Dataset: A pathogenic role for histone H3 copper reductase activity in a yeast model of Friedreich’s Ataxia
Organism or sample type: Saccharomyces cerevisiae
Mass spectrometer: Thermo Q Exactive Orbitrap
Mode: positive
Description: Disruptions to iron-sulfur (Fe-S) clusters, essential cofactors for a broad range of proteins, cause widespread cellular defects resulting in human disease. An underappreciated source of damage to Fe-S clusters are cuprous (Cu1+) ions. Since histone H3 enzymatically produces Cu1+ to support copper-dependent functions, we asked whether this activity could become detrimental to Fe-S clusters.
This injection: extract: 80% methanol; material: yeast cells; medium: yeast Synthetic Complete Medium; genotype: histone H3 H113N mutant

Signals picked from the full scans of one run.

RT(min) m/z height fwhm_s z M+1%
6.91 441.155 5.9e5 20 1 24
6.91 354.169 4.9e5 12 - -
6.91 260.161 4.7e5 18 - -
6.91 289.049 3.6e5 17 - -
6.91 345.224 3.3e5 17 - -
6.91 323.087 3.1e5 17 - -
6.91 179.049 2.6e5 14 - -
6.91 307.059 2.0e5 17 - -
6.91 221.637 1.8e5 17 - -
6.91 136.062 1.7e5 50 - -
6.91 250.051 1.6e5 33 - -
6.91 309.083 1.5e5 29 - -
6.91 173.103 1.5e5 26 - -
6.91 398.240 1.0e5 15 - -
6.91 245.113 1.0e5 18 - -
6.91 90.092 9.6e4 29 - -
6.91 186.087 9.2e4 15 - -
6.91 276.132 8.6e4 15 - -
6.91 169.074 7.8e4 24 - -
6.96 292.096 1.3e6 23 1 11
6.96 193.064 1.3e6 11 - -
6.96 332.075 1.1e6 14 - -
6.96 322.107 5.3e5 14 - -
6.96 212.064 4.5e5 17 - -
6.96 187.108 4.2e5 14 - -
6.96 470.272 3.8e5 20 - -
6.96 218.042 3.6e5 9 - -
6.96 287.135 3.4e5 14 - -
6.96 212.085 3.3e5 20 - -
6.96 212.128 2.6e5 35 - -
6.96 226.071 2.4e5 14 - -
6.96 263.074 2.3e5 11 - -
6.96 370.172 2.3e5 17 - -
6.96 412.255 1.9e5 23 - -
6.96 388.230 1.5e5 12 - -
6.96 348.070 1.4e5 11 - -
6.96 423.183 1.2e5 18 - -
6.96 283.171 1.2e5 33 - -
7.01 220.048 1.3e6 14 - -
7.01 320.074 1.0e6 11 - -
7.01 191.103 8.6e5 11 - -
7.01 203.139 8.1e5 17 - -
7.01 92.071 6.0e5 11 - -
7.01 304.161 5.7e5 14 - -
7.01 302.172 5.6e5 23 2 28
7.01 261.119 5.4e5 17 - -
7.01 402.234 5.3e5 20 - -
7.01 317.218 5.2e5 14 - -
7.01 188.103 5.0e5 25 - -
7.01 219.097 4.8e5 11 - -
7.01 260.172 4.5e5 20 - -
7.01 442.266 4.2e5 20 - -
7.01 430.241 3.6e5 14 - -
7.01 173.056 3.1e5 14 - -
7.01 393.286 2.8e5 64 - -
7.01 251.070 2.4e5 29 - -
7.01 400.128 2.0e5 14 - -
7.01 379.128 1.8e5 17 - -
7.01 332.992 1.8e5 70 - -
7.01 263.160 1.5e5 11 - -
7.01 588.310 1.0e5 11 - -
7.05 252.108 1.3e6 11 - -
7.05 157.074 1.2e6 11 - -
7.05 389.104 1.1e6 17 1 15
7.05 293.080 1.0e6 20 - -
7.05 84.045 7.2e5 14 - -
7.05 291.119 3.4e5 14 - -
7.05 193.082 3.1e5 11 - -
7.05 360.224 3.1e5 17 - -
7.05 529.273 2.7e5 20 - -
7.05 417.245 2.3e5 20 - -
7.05 369.224 2.2e5 43 - -
7.05 414.133 2.2e5 14 - -
7.05 515.970 2.0e5 11 - -
7.05 350.102 1.8e5 11 - -
7.05 439.219 1.7e5 26 - -
7.05 515.468 1.7e5 14 - -
7.05 212.177 1.7e5 41 - -
7.05 389.214 1.5e5 14 - -
7.05 115.087 1.2e5 47 - -
7.10 120.074 1.2e6 11 - -
7.10 120.084 9.7e5 11 - -
7.10 120.057 8.5e5 14 - -
7.10 120.059 7.4e5 14 - -
7.10 156.023 7.2e5 17 - -
7.10 161.092 6.5e5 14 - -
7.10 82.052 6.3e5 8 - -
7.10 329.218 2.6e5 14 - -
7.10 81.044 1.9e5 8 - -
7.10 341.218 1.8e5 23 - -
7.10 501.266 1.3e5 14 - -
7.10 338.182 1.3e5 17 - -
7.14 156.062 1.3e6 20 - -
7.14 148.097 8.0e5 23 - -
7.14 232.166 7.7e5 17 - -
7.14 263.124 3.8e5 17 - -
7.14 259.107 2.7e5 22 - -
7.14 124.999 2.3e5 17 - -
7.19 367.164 1.2e6 25 1 21
7.19 290.135 6.2e5 22 - -
